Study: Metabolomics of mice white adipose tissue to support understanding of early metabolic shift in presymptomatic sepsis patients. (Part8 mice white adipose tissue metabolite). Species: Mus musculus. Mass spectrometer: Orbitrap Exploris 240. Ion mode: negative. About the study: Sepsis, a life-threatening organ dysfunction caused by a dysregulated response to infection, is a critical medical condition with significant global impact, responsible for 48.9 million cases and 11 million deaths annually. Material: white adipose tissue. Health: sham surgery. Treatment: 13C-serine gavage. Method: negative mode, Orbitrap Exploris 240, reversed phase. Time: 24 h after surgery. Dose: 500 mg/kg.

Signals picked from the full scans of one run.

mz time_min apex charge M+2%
125.873 3.90 1.6e6 - -
127.870 3.90 1.1e6 - -
197.902 3.90 6.0e5 - -
100.934 3.95 4.1e5 - -
132.868 3.99 4.4e5 - -
134.865 3.99 3.4e5 - -
163.941 3.99 2.2e5 - -
145.931 4.00 2.3e6 - -
353.060 4.01 2.5e5 1 -
285.073 4.02 2.1e6 - -
380.224 4.02 2.0e6 1 3
426.230 4.02 1.3e6 1 4
68.996 4.02 5.8e5 - -
275.044 4.02 4.5e5 - -
241.083 4.02 4.4e5 - -
494.218 4.02 3.4e5 1 -
102.949 4.02 3.4e5 - -
521.382 4.02 3.2e5 1 -
331.078 4.02 3.2e5 1 -
276.052 4.02 2.8e5 1 34
336.235 4.02 2.7e5 1 -
444.011 4.02 2.3e5 1 8
370.196 4.02 2.0e5 1 33
379.218 4.03 5.4e5 - -
286.081 4.03 5.3e5 1 8
425.224 4.03 3.7e5 - -
284.066 4.04 3.0e5 - -
160.842 4.04 2.2e5 - -
116.928 4.08 1.9e5 - -
125.873 4.14 1.6e6 1 60
207.931 4.14 8.3e5 - -
197.902 4.14 6.2e5 - -
116.929 4.14 2.5e5 - -
129.936 4.14 2.3e5 - -
215.869 4.15 1.9e6 - -
217.866 4.15 1.2e6 1 17
207.837 4.15 5.3e5 1 -
100.934 4.15 3.2e5 - -
161.850 4.15 2.0e5 - -
235.926 4.19 3.1e6 1 -
225.897 4.19 2.9e6 1 31
145.931 4.19 2.5e6 1 -
135.902 4.19 2.4e6 1 31
233.931 4.19 2.1e5 - -
123.902 4.19 2.1e5 - -
155.874 4.22 2.3e5 - -
102.949 4.25 3.2e5 - -
135.031 4.28 1.8e6 1 -
68.996 4.28 5.2e5 - -
102.949 4.32 3.1e5 1 -
102.949 4.37 2.2e5 - -
207.837 4.38 5.2e5 - -
205.840 4.45 5.4e5 - -
163.847 4.45 2.1e5 - -
132.868 4.48 3.7e5 - -
134.865 4.48 3.2e5 - -
155.874 4.48 2.3e5 - -
611.145 4.51 1.9e6 1 25
68.996 4.51 6.2e5 - -
665.064 4.51 2.6e5 1 49
151.026 4.56 3.0e6 1 -
248.925 4.56 2.3e5 - -
296.957 4.56 2.2e5 - -
132.868 4.59 4.5e5 - -
102.949 4.59 3.4e5 - -
367.927 4.60 1.6e6 1 60
387.985 4.60 1.5e6 1 -
403.904 4.60 2.6e5 1 88
243.062 4.62 4.4e6 1 -
357.055 4.62 3.7e6 1 -
112.986 4.62 2.8e6 1 -
279.039 4.62 1.6e6 1 32
377.956 4.62 1.5e6 1 30
306.058 4.62 7.8e5 1 -
289.068 4.62 6.5e5 1 -
134.865 4.62 3.9e5 - -
359.031 4.62 2.5e5 - -
342.987 4.62 2.5e5 - -
135.902 4.69 1.5e6 1 -
100.934 4.69 2.0e5 - -
188.002 4.71 7.0e5 1 4
155.874 4.73 3.5e5 - -
157.872 4.73 2.5e5 - -
126.881 4.76 2.1e5 - -
180.900 4.77 2.9e5 - -
170.871 4.77 2.5e5 - -
337.044 4.81 1.2e6 1 -
215.869 4.90 1.6e6 - -
125.873 4.90 1.4e6 - -
217.866 4.90 1.0e6 1 17
127.870 4.90 9.1e5 - -
207.837 4.90 5.6e5 - -
163.847 4.90 2.3e5 - -
205.840 4.91 5.9e5 - -
161.850 4.91 2.2e5 - -
361.961 4.93 3.0e5 - -
351.932 4.93 2.9e5 - -
371.990 4.93 2.0e5 - -
353.929 4.93 1.9e5 - -
211.918 5.02 2.0e5 - -
68.996 5.04 9.2e5 1 -
391.938 5.05 8.7e5 1 63
411.996 5.05 5.6e5 - -
413.004 5.05 4.2e5 1 18
401.967 5.05 4.0e5 1 27
267.074 5.06 9.9e6 1 1
112.986 5.06 3.1e6 1 -
381.066 5.06 2.6e6 1 -
325.108 5.06 1.1e6 1 -
330.069 5.06 6.8e5 - -
535.155 5.06 5.0e5 - -
303.050 5.06 4.4e5 - -
102.949 5.06 3.2e5 - -
360.071 5.07 4.2e5 1 -
207.837 5.20 5.5e5 - -
68.996 5.25 5.5e5 - -
102.949 5.27 3.6e5 - -
225.897 5.28 1.8e6 - -
125.873 5.28 1.4e6 1 61
227.894 5.28 5.9e5 - -
197.902 5.28 2.8e5 - -
215.869 5.30 1.6e6 1 66
68.996 5.33 5.6e5 - -
283.068 5.34 7.4e5 1 -
219.845 5.37 2.8e5 - -
336.859 5.42 3.5e5 - -
180.900 5.42 3.2e5 - -
136.910 5.42 3.0e5 - -
229.874 5.42 3.0e5 - -
170.871 5.42 2.8e5 - -
221.843 5.44 2.0e5 - -
205.840 5.47 5.6e5 - -
161.850 5.47 2.1e5 - -
135.902 5.48 1.6e6 - -
127.870 5.48 9.0e5 - -
137.899 5.48 4.8e5 - -
221.947 5.48 3.7e5 - -
211.918 5.48 3.1e5 - -
163.847 5.48 2.4e5 - -
317.044 5.51 2.5e6 - -
68.996 5.51 1.4e6 - -
558.161 5.51 8.7e5 1 -
512.156 5.51 3.3e5 - -
363.050 5.51 2.8e5 1 -
263.026 5.51 2.4e5 - -
444.168 5.52 6.5e6 1 6
490.174 5.52 3.9e6 1 -
617.297 5.52 3.7e6 1 7
231.932 5.52 2.9e6 - -
187.942 5.52 2.4e6 - -
744.421 5.52 1.8e6 - -
318.052 5.52 1.5e6 1 4
571.292 5.52 1.3e6 1 -
434.139 5.52 8.5e5 - -
273.055 5.52 6.2e5 - -
400.178 5.52 6.0e5 1 -
475.983 5.52 5.9e5 1 9
607.269 5.52 5.9e5 - -
202.079 5.52 4.8e5 - -
685.285 5.52 3.9e5 1 -
232.931 5.52 3.0e5 - -
204.981 5.52 3.0e5 - -
436.135 5.52 2.7e5 - -
447.177 5.52 2.6e5 - -
603.107 5.52 2.5e5 - -
615.304 5.52 2.4e5 - -
188.941 5.52 2.1e5 1 -
172.122 5.53 3.6e6 1 -
112.986 5.53 3.6e6 1 -
308.024 5.53 1.3e6 1 33
241.083 5.53 9.6e5 - -
461.220 5.53 9.4e5 1 -
435.147 5.53 8.7e5 - -
297.995 5.53 8.6e5 1 59
443.162 5.53 7.9e5 - -
277.060 5.53 7.7e5 1 36
355.076 5.53 7.5e5 1 8
287.089 5.53 5.5e5 1 -
616.291 5.53 5.3e5 - -
359.055 5.53 4.9e5 - -
489.167 5.53 4.3e5 - -
513.163 5.53 3.5e5 1 -
437.144 5.53 2.6e5 - -
326.060 5.53 2.3e5 - -
154.089 5.53 2.2e5 - -
171.116 5.53 2.1e5 - -
513.130 5.54 2.0e5 1 -
307.016 5.55 5.0e5 - -
296.987 5.55 2.1e5 - -
145.931 5.56 1.5e6 1 -
162.839 5.56 6.2e5 - -
436.118 5.56 5.2e5 - -
126.881 5.56 4.0e5 - -
102.949 5.56 3.5e5 - -
482.124 5.56 2.8e5 - -
128.878 5.56 2.6e5 - -
308.994 5.57 6.2e5 - -
160.842 5.57 5.7e5 - -
310.003 5.57 2.6e5 - -
428.068 5.57 2.4e5 - -
164.072 5.57 2.1e5 - -
298.966 5.57 2.0e5 - -
299.974 5.57 1.9e5 - -
164.836 5.57 1.9e5 - -
206.973 5.58 9.6e5 - -
178.978 5.58 8.5e5 1 -
102.949 5.62 3.2e5 - -
188.986 5.64 3.6e6 1 4
68.996 5.66 6.3e5 - -
68.996 5.71 5.9e5 - -
215.869 5.72 1.6e6 1 61
125.873 5.72 1.4e6 - -
163.847 5.72 2.4e5 - -
161.850 5.72 2.1e5 - -
197.902 5.73 2.4e5 - -
209.834 5.75 2.0e5 - -
218.103 5.80 4.0e6 1 1
306.992 5.80 1.2e6 - -
68.996 5.80 7.0e5 - -
271.015 5.80 6.9e5 - -
342.968 5.80 5.3e5 1 60
332.096 5.80 4.3e5 - -
308.988 5.80 3.7e5 - -
102.949 5.80 3.2e5 - -
317.020 5.80 2.7e5 - -
246.992 5.80 2.6e5 - -
88.040 5.80 2.2e5 - -
230.997 5.82 2.6e5 - -
225.897 5.87 1.8e6 - -
135.902 5.87 1.6e6 - -
235.926 5.87 1.6e6 - -
127.870 5.87 9.6e5 - -
227.894 5.87 6.4e5 - -
137.899 5.87 4.9e5 - -
100.934 5.87 4.2e5 - -
207.931 5.87 2.7e5 - -
102.949 5.91 3.5e5 - -
202.018 5.91 2.1e5 - -
172.991 5.96 1.1e7 1 5
93.035 5.96 3.0e5 - -
368.972 5.96 3.0e5 - -
257.969 5.96 1.9e5 - -
207.837 5.98 5.8e5 - -
205.840 5.98 5.3e5 - -
161.850 5.98 2.3e5 - -
163.847 5.98 2.2e5 - -
209.834 5.98 1.9e5 - -
219.845 6.01 2.9e5 - -
212.002 6.11 6.0e6 1 4
296.980 6.11 2.1e5 - -
68.996 6.14 7.7e5 - -
229.874 6.16 3.0e5 - -
68.996 6.18 8.6e5 - -
129.056 6.21 3.6e5 - -
187.861 6.23 2.1e5 - -
170.871 6.24 3.8e5 - -
100.934 6.27 3.4e5 - -
273.008 6.28 3.0e5 - -
245.013 6.29 2.2e5 - -
301.914 6.30 2.9e5 1 43
311.943 6.30 2.1e5 - -
158.082 6.32 2.2e5 - -
229.156 6.33 3.2e5 - -
125.873 6.42 1.3e6 - -
100.934 6.42 5.0e5 - -
129.936 6.42 3.3e5 - -
178.051 6.45 1.7e6 1 5
203.002 6.45 2.0e5 - -
358.950 6.45 2.0e5 - -
68.996 6.46 9.6e5 - -
246.992 6.49 2.1e5 - -
211.918 6.52 5.0e5 - -
167.928 6.52 2.6e5 - -
201.889 6.52 2.0e5 - -
230.997 6.53 2.1e6 1 5
68.996 6.54 1.0e6 - -
295.130 6.58 2.1e5 - -
187.007 6.60 2.0e6 1 -
192.067 6.64 1.1e6 1 -
283.082 6.64 2.1e5 - -
336.989 6.64 2.1e5 - -
68.996 6.65 1.1e6 - -
136.910 6.69 4.0e5 - -
172.868 6.69 2.5e5 - -
126.881 6.70 3.8e5 - -
183.848 6.71 2.8e5 - -
193.877 6.73 2.0e5 - -
180.973 6.74 3.4e5 - -
277.156 6.78 2.2e5 - -
68.996 6.80 1.2e6 - -
333.008 6.80 3.0e5 1 -
929.133 6.81 2.8e5 3 -
186.114 6.84 5.1e5 1 -
126.881 6.85 3.2e5 - -
357.128 6.91 2.0e5 - -
126.881 6.92 3.2e5 - -
68.996 6.93 1.2e6 - -
348.193 6.94 7.6e5 1 -
100.934 6.94 7.2e5 - -
321.044 6.95 2.5e5 1 -
192.993 6.99 2.0e5 - -
172.098 7.01 1.3e6 1 7
171.066 7.01 2.0e5 - -
173.082 7.02 5.2e5 - -
102.949 7.03 3.4e5 - -
244.985 7.03 3.2e5 - -
177.957 7.03 3.2e5 - -
204.067 7.03 3.1e5 - -
557.331 7.06 2.3e5 - -
100.934 7.11 9.9e5 - -
261.134 7.12 3.7e5 - -
227.093 7.12 3.0e5 - -
102.949 7.16 3.2e5 - -
239.093 7.19 3.2e5 1 -
298.943 7.24 8.3e6 1 4
138.020 7.24 1.0e6 1 -
211.098 7.24 3.3e5 - -
185.082 7.25 1.9e5 - -
309.963 7.28 2.3e5 1 9
187.098 7.29 5.8e6 1 -
223.028 7.29 7.5e5 - -
241.039 7.29 2.7e5 - -
125.097 7.29 2.1e5 - -
186.114 7.30 4.0e5 1 -
171.103 7.33 1.1e6 1 -
214.145 7.37 2.7e5 - -
412.207 7.39 1.2e6 1 -
253.051 7.39 1.2e6 1 -
344.219 7.39 9.7e5 1 -
361.209 7.39 8.8e5 1 -
298.214 7.39 6.5e5 1 -
334.190 7.39 4.7e5 1 33
253.192 7.39 3.8e5 1 -
236.096 7.40 3.0e5 - -
223.028 7.41 5.7e5 - -
385.961 7.41 2.6e5 1 13
287.198 7.41 2.4e5 - -
309.102 7.44 3.6e5 - -
201.113 7.45 6.6e5 1 -
435.958 7.53 2.2e5 - -
188.951 7.55 2.5e5 - -
269.046 7.56 5.5e5 1 -
228.161 7.56 2.1e5 - -
250.976 7.60 3.1e5 - -
309.101 7.64 2.5e5 1 -
215.129 7.69 3.5e5 - -
299.198 7.69 2.1e5 - -
242.176 7.73 1.6e6 1 -
387.099 7.73 2.1e5 - -
413.975 7.74 1.3e6 1 16
297.047 7.74 4.2e5 1 -
403.946 7.74 3.9e5 - -
68.996 7.75 1.6e6 - -
102.949 7.75 3.4e5 - -
476.776 7.75 2.0e5 - -
100.934 7.77 1.6e6 - -
459.980 7.80 2.9e5 - -
383.982 7.83 7.2e6 1 9
373.953 7.83 2.8e6 1 45
396.960 7.83 6.2e5 1 -
381.987 7.83 4.2e5 - -
451.970 7.83 2.8e5 - -
540.822 7.85 2.5e5 - -
100.934 7.89 9.0e5 - -
68.996 7.91 1.2e6 - -
488.238 7.91 3.4e5 1 -
177.957 7.95 7.3e5 - -
618.764 7.96 2.3e5 - -
293.176 7.97 6.7e5 1 -
428.070 7.97 2.2e5 - -
438.099 7.97 2.2e5 - -
207.139 8.01 1.0e6 1 -
68.996 8.02 1.2e6 - -
239.129 8.02 3.1e5 - -
331.249 8.04 2.8e5 - -
429.988 8.06 2.5e5 1 -
419.959 8.06 2.1e5 - -
243.160 8.06 2.0e5 - -
394.889 8.09 4.8e5 - -
390.044 8.11 3.9e5 1 -
380.015 8.11 3.6e5 - -
411.305 8.14 2.3e5 1 -
248.904 8.17 3.0e5 - -
338.859 8.18 2.8e5 - -
326.903 8.20 4.0e5 - -
203.906 8.20 3.0e5 - -
68.996 8.22 1.1e6 - -
472.834 8.23 5.8e5 - -
194.082 8.23 3.2e5 - -
320.886 8.23 2.9e5 - -
258.916 8.26 4.0e5 - -
447.972 8.28 1.1e6 1 51
458.001 8.29 3.0e6 1 16
470.979 8.29 2.6e5 1 19
456.006 8.29 2.0e5 - -
125.873 8.34 1.4e6 - -
68.996 8.34 1.2e6 - -
180.900 8.36 4.8e5 - -
193.877 8.36 2.4e5 - -
149.887 8.36 2.1e5 - -
